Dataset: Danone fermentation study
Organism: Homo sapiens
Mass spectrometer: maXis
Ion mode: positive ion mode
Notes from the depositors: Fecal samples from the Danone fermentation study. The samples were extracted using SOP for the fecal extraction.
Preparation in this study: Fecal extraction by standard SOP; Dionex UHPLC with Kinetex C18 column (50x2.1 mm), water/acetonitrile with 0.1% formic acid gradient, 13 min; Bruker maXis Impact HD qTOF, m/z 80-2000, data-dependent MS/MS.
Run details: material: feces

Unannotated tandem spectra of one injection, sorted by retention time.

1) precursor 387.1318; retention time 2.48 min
# m/z  Abund
191.1377  4
193.0358  8
195.0349  10
203.0645  5
209.1500  11
211.0943  7
213.0397  24
214.0526  6
231.0522  69
232.0573  13
249.0630  100
385.1747  7
385.2208  6
387.1291  82

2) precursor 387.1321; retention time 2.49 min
# m/z  Abund
141.0227  11
195.0257  15
209.1541  12
211.0954  13
213.0442  30
231.0522  100
247.0242  12
249.0642  60
250.0585  13
267.0826  16
385.1127  15
385.1859  13
385.2229  14
387.1276  53

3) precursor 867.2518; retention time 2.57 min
# m/z  Abund
156.0097  39
219.1025  5
249.1161  24
250.1141  4
267.1120  7
268.1278  5
285.0187  100
286.0200  18
286.9834  5
287.0178  36
288.0192  9
289.0097  5
489.2338  4
605.2215  15

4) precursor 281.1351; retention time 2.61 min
# m/z  Abund
107.0849  2
115.0568  3
235.1361  3
236.7928  3
241.0320  2
246.1566  3
250.1551  3
251.0686  2
259.0751  4
263.1660  2
263.1972  2
279.0724  2
279.1132  2
281.1342  100

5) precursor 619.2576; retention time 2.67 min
# m/z  Abund
280.0748  5
293.1216  6
307.1518  28
311.1471  6
331.0985  6
337.1030  8
341.1655  5
349.0967  10
351.1168  5
366.1327  6
439.2285  6
473.2032  14
482.1937  6
619.2615  100

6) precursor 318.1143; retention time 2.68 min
# m/z  Abund
147.0679  11
149.0602  67
150.0616  100
151.1143  11
153.0287  11
156.0442  12
170.0604  12
181.0150  10
229.0773  14
285.0631  14
287.0793  13
311.1796  12
316.1775  19
318.1147  41

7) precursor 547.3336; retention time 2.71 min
# m/z  Abund
87.0394  10
89.0594  77
131.0686  9
133.0855  100
134.0901  11
177.1116  54
221.1379  37
283.1458  9
337.1047  15
397.2389  9
459.2827  13
503.3053  9
545.2015  26
547.3364  80

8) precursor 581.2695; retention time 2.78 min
# m/z  Abund
265.1464  3
267.1560  100
268.1581  18
269.1584  4
304.0831  2
337.1048  13
338.1068  4
579.2277  3

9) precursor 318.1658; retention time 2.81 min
# m/z  Abund
95.0434  5
105.0342  6
149.0596  26
150.0633  16
151.0637  5
166.0906  4
242.1243  5
252.0858  4
295.1017  5
297.1207  4
300.2372  4
301.1220  6
316.1545  6
318.1660  100

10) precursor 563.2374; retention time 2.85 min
# m/z  Abund
209.0454  9
227.0597  17
228.0591  6
245.0687  57
263.0796  56
264.0829  10
267.1535  16
301.0951  37
305.1354  7
319.0690  9
319.1060  95
320.1084  21
337.1076  14
563.2388  100

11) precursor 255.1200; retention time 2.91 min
# m/z  Abund
97.0652  11
98.0960  8
125.0616  8
142.1579  9
145.0585  9
189.1263  11
207.0355  8
211.1348  11
213.0652  10
214.1598  10
231.0946  8
233.0021  8
247.0417  8
255.1198  100

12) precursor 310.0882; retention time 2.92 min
# m/z  Abund
123.0433  57
153.0474  41
183.0099  42
189.0076  58
190.9953  47
191.0465  43
205.0452  72
210.0768  42
217.0877  85
238.0682  49
245.0673  47
274.1013  49
308.1526  99
310.0909  100

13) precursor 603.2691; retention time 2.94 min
# m/z  Abund
209.0471  6
227.0582  15
245.0694  35
246.0733  3
263.0797  45
264.0829  4
281.0918  2
415.1635  100
416.1677  22
417.1672  3
433.1724  4

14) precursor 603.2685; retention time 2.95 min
# m/z  Abund
209.0487  3
227.0588  14
245.0691  33
246.0731  3
263.0790  38
264.0818  4
281.0902  2
415.1630  100
416.1677  20
417.1664  4
433.1747  7

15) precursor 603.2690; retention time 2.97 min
# m/z  Abund
209.0458  2
227.0594  10
245.0680  29
246.0694  4
263.0794  37
264.0824  4
337.1069  3
415.1632  100
416.1687  20
417.1677  3
433.1755  5

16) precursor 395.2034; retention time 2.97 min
# m/z  Abund
89.0584  6
169.0442  4
176.0617  4
179.0732  3
211.0958  11
232.0779  3
245.0666  7
252.1284  4
299.0714  3
307.2171  3
333.1248  4
365.1794  3
393.1981  5
395.2013  100

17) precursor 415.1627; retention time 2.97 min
# m/z  Abund
189.0448  9
207.0526  9
217.0910  9
227.0608  32
235.0940  7
236.0939  8
245.0673  38
246.0728  17
263.0808  90
264.0835  7
341.1583  8
343.1864  7
413.2217  9
415.1635  100

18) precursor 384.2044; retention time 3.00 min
# m/z  Abund
89.0606  3
133.0868  3
188.1075  3
197.0814  2
210.1202  3
219.0903  2
276.1671  2
346.0830  2
373.2128  3
373.7224  4
381.7032  3
382.1432  2
382.2070  2
384.2052  100

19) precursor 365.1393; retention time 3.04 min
# m/z  Abund
103.0361  2
155.0837  3
192.0352  3
202.1026  3
203.0903  3
216.1121  2
219.0709  4
253.1329  3
271.1339  3
288.1314  3
309.3459  3
363.1380  12
363.1845  8
365.1362  100

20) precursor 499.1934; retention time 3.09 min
# m/z  Abund
135.0701  9
140.0698  13
175.0724  11
190.0661  8
207.0443  9
209.0802  11
227.0562  9
250.0818  8
263.1263  8
379.1558  9
483.1909  9
497.1415  16
497.1788  42
499.1975  100

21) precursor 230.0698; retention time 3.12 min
# m/z  Abund
105.0332  47
106.0379  3
149.0589  18
150.0625  12
160.9911  6
163.0261  9
179.0022  13
181.0368  5
197.0115  19
207.0535  4
215.0225  29
216.0220  3
225.0658  9
230.0698  100

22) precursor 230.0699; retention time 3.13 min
# m/z  Abund
77.0379  4
105.0332  62
106.0385  4
149.0577  20
150.0621  14
163.0263  6
178.9999  13
181.0368  10
197.0119  24
207.0517  5
215.0219  34
216.0251  4
225.0637  7
230.0696  100

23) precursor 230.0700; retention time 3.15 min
# m/z  Abund
78.0425  15
101.0539  16
105.0345  100
106.0367  28
115.0762  13
146.0236  13
149.0568  19
150.0623  60
163.9942  13
183.0776  20
197.0154  31
207.0597  27
215.0203  52
230.0733  95

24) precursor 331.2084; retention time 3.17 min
# m/z  Abund
149.0591  46
160.1203  2
198.0620  2
198.2191  2
229.0767  2
263.0895  2
281.0849  2
293.1930  2
294.1673  2
314.0923  2
320.1724  2
329.1463  4
329.1917  12
331.2077  100

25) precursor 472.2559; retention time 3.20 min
# m/z  Abund
89.0584  7
133.0847  11
144.0770  4
177.1116  5
188.1057  5
210.1133  5
254.1420  3
265.1357  4
345.1812  4
461.2578  4
469.2494  4
469.7682  7
470.2446  8
472.2558  100

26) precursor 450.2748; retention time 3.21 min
# m/z  Abund
87.0449  18
89.0599  43
102.0675  16
133.0854  100
134.0879  11
140.0718  10
142.1015  12
155.0562  13
177.1092  46
199.1278  24
233.0836  12
243.1512  20
309.1872  12
372.1556  12

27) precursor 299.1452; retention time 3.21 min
# m/z  Abund
83.0856  14
93.0752  12
109.0307  10
119.0142  11
147.1192  16
211.0794  14
229.0770  30
247.0832  23
247.1304  19
265.1450  11
276.1797  10
283.1651  11
290.1487  11
299.1454  100

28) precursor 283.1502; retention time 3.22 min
# m/z  Abund
95.0477  4
101.0570  4
105.0328  8
129.0537  4
139.1161  4
205.1192  5
216.0977  4
223.1382  5
247.1401  7
260.0689  5
265.1429  12
267.1559  5
270.0922  6
283.1515  100

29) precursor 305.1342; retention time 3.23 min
# m/z  Abund
93.0728  9
95.0852  7
121.0995  7
131.0671  10
180.0993  13
190.0803  8
216.2427  9
224.1007  9
232.0974  8
245.1053  8
278.1165  8
303.1161  12
303.1687  12
305.1327  100

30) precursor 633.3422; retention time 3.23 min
# m/z  Abund
265.1666  11
305.1298  17
321.1706  12
323.1442  35
337.1104  11
349.1910  13
417.2101  11
419.2167  15
421.1900  11
622.3439  25
630.3336  11
630.8370  11
631.3030  11
633.3370  100

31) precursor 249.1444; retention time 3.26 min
# m/z  Abund
85.0260  6
114.9924  8
128.0762  6
149.0576  7
151.0406  6
161.0867  6
163.0737  8
174.0858  6
207.1488  7
216.1021  10
230.0096  7
238.1196  6
246.0491  6
249.1466  100

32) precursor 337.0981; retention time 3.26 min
# m/z  Abund
119.0899  1
137.0541  1
143.0845  1
153.1151  1
200.0947  1
257.1243  2
260.0506  1
268.0970  1
277.0892  1
277.1517  1
303.1351  2
335.1424  1
335.1828  10
337.1031  100

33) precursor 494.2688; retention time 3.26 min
# m/z  Abund
89.0582  9
133.0823  15
166.0479  7
188.0995  19
232.1302  12
267.0473  12
322.1567  8
337.0972  11
339.1250  7
483.2807  9
491.2253  8
491.2612  8
492.2802  8
494.2702  100

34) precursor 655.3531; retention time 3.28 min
# m/z  Abund
151.1000  9
219.1151  9
286.1781  8
335.1591  7
337.1066  67
338.1117  100
339.1100  14
341.1676  7
608.3478  7
608.5247  7
644.4061  8
652.8503  24
653.0498  8
655.3604  57

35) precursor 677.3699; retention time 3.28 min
# m/z  Abund
89.0598  23
193.0842  9
335.1826  12
337.1030  80
338.1002  9
351.1799  12
351.2159  10
365.1358  100
365.1844  11
366.1339  15
367.2084  21
666.3708  10
666.8705  16
674.8615  24

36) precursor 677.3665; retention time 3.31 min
# m/z  Abund
133.0858  13
321.1729  7
335.1852  7
337.1059  30
338.1060  11
351.1767  8
363.2068  12
365.1340  100
365.1940  17
366.1418  21
367.1433  10
666.8887  8
674.8529  8
677.3641  64

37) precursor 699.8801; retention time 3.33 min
# m/z  Abund
89.0581  41
133.0880  13
181.0456  12
349.1862  16
375.1054  11
383.2050  15
481.2607  13
574.1520  14
688.8825  14
696.3574  15
696.9011  15
697.4017  11
697.9010  12
699.8839  100

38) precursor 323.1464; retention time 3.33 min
# m/z  Abund
97.0619  8
109.0832  6
136.0732  5
168.1017  6
178.0861  10
196.0961  9
216.0736  6
247.0824  5
247.2500  5
265.0914  10
289.1758  5
293.1803  9
321.1693  20
323.1473  100

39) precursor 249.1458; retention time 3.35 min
# m/z  Abund
121.0339  5
130.0761  3
135.0795  3
153.0869  3
165.1393  3
183.0277  2
208.1357  3
219.1474  5
226.0993  3
227.2058  4
236.0603  3
241.9615  3
247.0752  4
249.1460  100

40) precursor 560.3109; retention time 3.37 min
# m/z  Abund
89.0590  5
133.0717  6
177.1140  9
210.1174  10
221.1375  6
320.1798  4
337.1033  9
549.3141  8
550.3224  4
557.3034  7
557.8547  4
558.1816  5
558.3293  10
560.3092  100

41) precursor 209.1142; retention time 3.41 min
# m/z  Abund
81.0729  6
99.0775  6
100.0460  5
105.0336  7
109.0668  5
110.1053  6
147.1061  5
149.0596  11
149.0929  7
149.1348  6
151.1066  6
174.9863  6
175.0852  5
209.1131  100

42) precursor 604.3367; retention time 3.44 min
# m/z  Abund
89.0595  10
166.0959  9
248.0690  8
289.1014  9
335.9376  7
345.1571  10
365.1435  9
429.1237  7
431.1761  8
470.1238  7
593.6953  9
601.8536  16
602.3589  14
604.3398  100

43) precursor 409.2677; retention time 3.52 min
# m/z  Abund
123.0756  6
191.1526  13
192.1509  7
219.1478  32
237.1562  42
238.1679  11
249.1037  12
251.1275  18
297.1298  6
326.1528  6
392.2046  12
407.1385  7
407.2032  55
409.2679  100

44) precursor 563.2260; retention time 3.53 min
# m/z  Abund
87.0415  10
145.1041  10
167.0691  11
249.1031  24
296.2421  10
335.1797  13
337.1045  100
338.1061  41
339.1099  10
349.1749  12
373.0714  10
554.1434  13
560.6523  10
561.2540  10

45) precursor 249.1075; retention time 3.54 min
# m/z  Abund
82.0660  6
112.9901  7
122.0951  6
139.0793  8
143.0507  6
152.9633  12
155.0558  8
161.1356  8
177.0054  8
189.0843  6
195.0759  6
217.0488  9
245.1038  7
249.1109  100

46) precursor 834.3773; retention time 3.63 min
# m/z  Abund
151.0366  7
163.0520  7
180.1021  100
305.1827  24
323.0446  7
374.1248  6
462.1832  6
493.3080  6
530.1933  23
531.1878  10
703.1635  6
794.3806  6
817.3647  7
834.3767  24

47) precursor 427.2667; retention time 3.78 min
# m/z  Abund
85.0642  9
107.0832  6
136.0663  5
141.0883  5
183.1003  6
239.1547  7
243.1010  6
265.1839  6
293.1306  8
308.1443  6
335.2003  7
354.1385  8
425.2169  43
427.2661  100

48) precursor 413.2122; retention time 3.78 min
# m/z  Abund
83.0781  8
137.8867  6
148.0659  8
149.1341  6
151.1030  6
156.0984  6
205.1284  8
221.1586  6
290.1505  6
335.1420  5
343.1388  8
411.1647  11
411.2032  13
413.2164  100

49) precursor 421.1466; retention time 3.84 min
# m/z  Abund
97.0579  4
123.0797  4
183.0798  3
223.1447  4
227.0637  3
235.0910  4
270.1850  8
294.2013  5
311.0740  4
368.2444  4
419.2083  9
419.2409  15
419.2999  6
421.1419  100

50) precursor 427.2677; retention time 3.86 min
# m/z  Abund
81.0743  7
82.0115  8
111.0815  8
177.1105  8
190.0776  8
202.0851  9
219.1034  8
257.1128  8
261.1027  10
320.0938  8
410.2414  9
425.1749  18
425.2477  9
427.2671  100

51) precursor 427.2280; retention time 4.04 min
# m/z  Abund
133.1045  6
134.9323  5
173.1144  5
179.1042  5
193.1260  4
195.9846  5
227.1298  7
231.1781  7
276.0805  5
288.0600  6
387.2045  6
425.1282  10
425.2563  34
427.2316  100

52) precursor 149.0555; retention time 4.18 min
# m/z  Abund
77.0406  3
90.9773  2
105.0342  13
118.0424  1
135.1026  6
149.0592  100

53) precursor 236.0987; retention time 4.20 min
# m/z  Abund
83.0841  16
97.0674  13
97.1013  17
123.0096  10
127.1104  10
131.0057  15
171.8895  10
183.0316  15
189.0414  12
189.1147  10
197.0536  11
223.2626  10
227.0582  33
236.0979  100

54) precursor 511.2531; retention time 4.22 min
# m/z  Abund
113.9966  14
130.0382  9
161.0968  10
176.1100  11
223.1292  13
305.1643  9
307.1763  9
329.1753  9
477.2089  12
481.6975  9
508.2846  10
509.2552  16
509.3250  11
511.2551  100

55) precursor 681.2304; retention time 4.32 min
# m/z  Abund
81.0343  6
335.1516  7
337.1057  65
338.0840  6
338.1105  6
351.2080  15
352.2092  7
353.2215  10
365.0706  9
365.1355  100
366.1402  29
367.1122  20
367.1563  9
678.3613  6

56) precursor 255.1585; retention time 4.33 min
# m/z  Abund
105.0335  14
111.1101  8
119.0870  11
139.0741  23
141.0955  9
159.0296  11
167.1380  11
195.1359  100
231.0930  9
237.1880  9
238.1853  8
239.0933  10
244.0739  8
255.1548  60

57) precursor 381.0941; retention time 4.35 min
# m/z  Abund
121.0673  9
127.1112  15
147.1173  11
178.8995  10
183.1407  16
233.0763  24
245.0553  10
255.0175  10
296.0997  10
361.2619  9
365.1893  10
379.1940  15
379.2290  14
381.0970  100

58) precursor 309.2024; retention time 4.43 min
# m/z  Abund
165.0232  8
165.0879  9
171.0984  8
177.1212  7
183.0690  8
193.1214  10
221.1328  7
244.1480  7
246.1487  7
291.1990  17
293.1776  14
293.2207  8
307.1441  13
309.2025  100

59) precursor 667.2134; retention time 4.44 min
# m/z  Abund
153.0903  2
337.1018  56
338.1104  8
353.0991  100
353.2287  3
354.1013  18
355.0988  3
510.9258  2
609.2442  2
665.3381  4
665.3908  2

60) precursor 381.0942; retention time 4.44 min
# m/z  Abund
99.0769  5
179.0802  4
226.1357  6
238.2175  4
239.2110  5
243.0468  4
324.8878  5
329.1756  4
351.1853  6
361.2119  5
379.1720  4
379.2096  9
379.2400  6
381.0913  100

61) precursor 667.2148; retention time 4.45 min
# m/z  Abund
281.0719  2
337.1041  55
338.1051  10
353.0985  100
353.1951  2
354.1027  17
355.1065  3
405.0577  3
665.3502  2

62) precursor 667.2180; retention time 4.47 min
# m/z  Abund
181.0506  5
187.0954  5
219.0558  6
334.1483  5
337.1037  69
338.1059  10
353.1013  100
354.1034  20
356.9348  5
382.1584  6
445.1241  5
528.1157  5
657.6962  5
665.3160  6

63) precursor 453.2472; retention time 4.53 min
# m/z  Abund
136.9355  10
167.0272  12
173.1307  13
182.1241  12
217.0828  10
234.0805  10
249.1112  9
265.1589  12
283.1272  10
324.1887  10
401.3901  10
451.1655  10
451.2509  11
453.2436  100

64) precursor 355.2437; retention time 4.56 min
# m/z  Abund
111.1128  7
139.0744  7
168.1159  12
173.1291  10
187.0325  8
195.0940  7
199.1503  7
295.2329  8
309.2079  8
335.2227  9
353.1013  29
353.1954  100
353.2315  20
355.2458  59

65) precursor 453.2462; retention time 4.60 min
# m/z  Abund
161.0950  4
163.1105  5
214.1103  3
225.1740  6
227.1211  5
228.1327  5
265.1602  4
293.1694  6
325.2246  4
399.3250  4
405.1515  4
414.2962  8
451.2604  16
453.2478  100

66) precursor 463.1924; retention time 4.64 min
# m/z  Abund
121.0743  5
149.0609  5
209.1136  5
225.0700  5
233.0799  6
269.1496  5
333.1261  5
347.1136  11
348.6693  6
354.7218  7
383.1666  5
461.2458  6
461.3038  10
463.1982  100

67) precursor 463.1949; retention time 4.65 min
# m/z  Abund
98.9893  9
149.0642  7
154.9388  9
209.0750  9
227.1260  11
249.1159  7
294.1155  11
334.9335  8
347.1066  9
366.1628  7
443.1638  9
447.2680  7
461.2882  10
463.1931  100

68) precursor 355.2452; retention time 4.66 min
# m/z  Abund
81.0705  9
123.1144  14
145.1063  11
183.1292  11
189.0966  9
195.1344  15
200.1599  10
233.1902  8
295.2084  9
312.2055  11
314.0327  9
353.0995  14
353.2254  44
355.2426  100

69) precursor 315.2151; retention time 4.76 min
# m/z  Abund
97.1020  2
105.0330  15
113.0964  2
149.0586  100
150.0633  15
155.1083  3
179.0106  2
181.1236  3
249.1768  2
263.0927  3
279.2346  6
297.2101  5
313.1976  3
313.2406  2

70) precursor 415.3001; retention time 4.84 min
# m/z  Abund
119.0126  6
123.1140  6
155.1106  6
189.0020  7
261.1907  7
281.1441  10
330.8536  6
357.2625  6
378.2163  7
397.3168  10
413.1028  6
413.2412  8
413.2838  35
415.3013  100

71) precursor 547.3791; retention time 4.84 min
# m/z  Abund
125.0992  9
151.0373  8
153.0906  8
155.1069  8
205.0864  8
219.1064  8
253.1292  10
337.1064  29
338.1021  20
477.2509  7
489.3262  7
529.2984  9
545.3528  28
547.3808  100

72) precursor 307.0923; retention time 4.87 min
# m/z  Abund
106.1422  9
137.0930  10
139.1437  8
189.1124  9
191.1043  9
192.1507  9
210.1140  8
217.1690  17
268.0056  8
278.1053  9
290.0543  12
305.1206  9
305.1582  9
307.0912  100

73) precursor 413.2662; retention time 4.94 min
# m/z  Abund
79.0541  2
126.1017  1
133.0874  1
193.0386  1
228.0729  1
241.1753  1
243.0925  1
257.1191  1
377.6821  1
396.2453  1
397.1906  1
411.2341  1
411.2684  1
413.2648  100

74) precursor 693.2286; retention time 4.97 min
# m/z  Abund
189.1292  8
228.1373  11
249.0677  8
337.0677  15
337.1041  100
338.1091  50
369.2703  8
377.2299  15
379.1136  19
381.2207  9
503.2776  9
623.1058  9
690.3842  10
691.3672  9

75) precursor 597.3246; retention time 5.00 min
# m/z  Abund
111.1148  5
227.1280  8
330.0928  3
371.0887  3
377.2197  3
387.2352  5
388.2242  4
409.2191  14
410.2308  8
413.2129  3
472.7679  4
595.2943  6
595.3464  24
597.3257  100

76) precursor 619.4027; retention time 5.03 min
# m/z  Abund
171.0936  9
181.0814  8
187.1447  9
227.1304  11
275.1597  9
309.1678  10
337.1072  10
338.1154  10
397.2254  10
466.2180  11
617.2598  9
617.3171  14
617.3749  9
619.3983  100

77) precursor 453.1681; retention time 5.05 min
# m/z  Abund
84.0897  7
126.0902  7
183.1021  7
227.1223  7
239.1370  8
273.0973  9
307.1407  9
325.0582  10
371.1169  7
426.1561  7
437.2232  7
449.1729  8
451.2856  13
453.1677  100

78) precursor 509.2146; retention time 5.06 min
# m/z  Abund
109.1035  7
123.1228  5
159.1261  4
175.1046  5
205.1493  5
227.1819  4
280.2689  4
411.1852  4
471.3059  6
491.2437  5
493.3155  5
507.2871  13
507.3399  8
509.2169  100

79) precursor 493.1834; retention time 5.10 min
# m/z  Abund
101.0704  7
101.1400  9
155.0897  7
185.1197  11
192.1203  11
227.1672  8
251.1620  8
290.9292  8
321.1346  8
366.1896  8
455.3132  11
491.2255  11
491.3000  12
493.1817  100

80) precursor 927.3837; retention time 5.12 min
# m/z  Abund
119.0822  6
133.0997  6
165.0899  7
219.1138  7
281.0959  7
305.1928  10
337.1028  13
627.2833  8
791.0070  6
867.3694  18
868.3572  13
923.0237  47
924.0160  19
927.3797  100

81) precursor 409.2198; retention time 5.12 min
# m/z  Abund
87.1002  7
164.0902  9
186.0939  10
197.1360  9
247.1412  9
259.2067  9
285.1567  11
301.1243  11
307.1228  9
308.9581  8
323.1574  10
374.2343  9
407.1960  26
409.2214  100

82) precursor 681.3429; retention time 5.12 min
# m/z  Abund
337.0232  8
337.1093  50
338.1099  8
365.1349  100
366.1405  14
367.1522  12
367.1963  6
381.1334  11
437.2079  8
482.5831  6
591.0317  6
679.3337  10
679.4567  72
681.3516  51

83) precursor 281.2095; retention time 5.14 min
# m/z  Abund
93.0678  8
100.0831  7
123.1155  14
133.1041  7
149.0930  8
151.1130  14
177.1279  9
211.0951  7
219.1828  10
230.0044  8
247.1343  8
263.2039  25
265.1982  10
281.2086  100

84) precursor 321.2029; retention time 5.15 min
# m/z  Abund
83.0854  5
144.1456  4
145.0837  5
164.9265  5
177.0854  9
181.0830  5
191.0811  4
259.1659  7
261.1098  5
279.0721  5
288.0818  4
319.1892  11
319.2206  6
321.2006  100

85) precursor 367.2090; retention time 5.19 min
# m/z  Abund
125.0192  4
136.0833  4
136.9306  4
159.0013  3
183.1853  3
184.8379  4
249.1465  4
263.0776  3
306.1579  3
323.1985  4
349.1988  4
365.1358  100
365.2270  24
367.2104  77

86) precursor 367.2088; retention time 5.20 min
# m/z  Abund
125.0973  2
211.0880  3
244.1108  2
249.1411  2
263.0802  3
349.2396  3
365.1365  100
365.1906  7
365.2260  20
365.3100  3
367.2101  71

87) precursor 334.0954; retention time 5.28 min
# m/z  Abund
105.0332  13
149.0588  100
150.0621  14
179.0006  2
197.0112  2
215.0220  5
334.0958  26

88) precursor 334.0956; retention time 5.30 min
# m/z  Abund
105.0330  12
149.0590  100
150.0623  13
178.9998  2
197.0119  2
215.0202  3
334.0957  20

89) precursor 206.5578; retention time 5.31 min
# m/z  Abund
84.9584  5
105.0332  100
106.0354  8
135.0424  4
149.0897  4
150.9824  5
160.9944  8
165.1104  14
168.9905  4
179.0040  12
187.0804  5
195.0492  8
197.0118  22
204.0450  8

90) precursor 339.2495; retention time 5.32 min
# m/z  Abund
337.1044  100
339.2501  11

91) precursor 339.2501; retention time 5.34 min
# m/z  Abund
337.1038  100
339.2497  24
